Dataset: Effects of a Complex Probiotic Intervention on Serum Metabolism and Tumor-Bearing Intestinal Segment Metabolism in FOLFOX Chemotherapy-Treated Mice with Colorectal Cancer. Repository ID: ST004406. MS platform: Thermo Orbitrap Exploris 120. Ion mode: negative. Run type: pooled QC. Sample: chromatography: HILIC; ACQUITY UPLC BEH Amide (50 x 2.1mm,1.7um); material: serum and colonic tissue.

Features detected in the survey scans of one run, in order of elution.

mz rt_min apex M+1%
245.077 1.20 1.7e5 -
1103.519 1.20 1.7e5 -
315.002 1.20 1.6e5 -
1017.772 1.20 1.6e5 -
132.886 1.20 1.5e5 -
785.667 1.20 1.4e5 -
259.022 1.21 1.4e6 -
92.025 1.21 1.1e6 -
85.029 1.21 7.8e5 -
279.011 1.21 5.5e5 -
198.026 1.21 4.0e5 -
527.322 1.21 4.0e5 34
354.235 1.21 3.5e5 -
277.013 1.21 3.1e5 -
351.216 1.21 2.1e5 -
1104.521 1.21 2.1e5 -
1033.681 1.21 2.1e5 -
148.028 1.21 1.8e5 -
1076.521 1.21 1.7e5 -
367.209 1.21 1.6e5 -
250.948 1.21 1.6e5 -
172.004 1.22 8.7e5 -
202.108 1.22 8.0e5 -
135.970 1.22 4.8e5 -
943.510 1.22 4.4e5 -
261.018 1.22 4.4e5 -
406.207 1.22 4.1e5 -
225.993 1.22 3.9e5 -
370.230 1.22 3.8e5 -
208.998 1.22 3.6e5 -
192.989 1.22 2.8e5 -
387.192 1.22 2.4e5 -
229.008 1.22 2.1e5 -
1032.350 1.22 1.9e5 -
983.340 1.22 1.8e5 -
268.918 1.22 1.8e5 -
1055.009 1.22 1.7e5 -
944.261 1.22 1.6e5 -
266.043 1.22 1.5e5 -
837.754 1.22 1.5e5 -
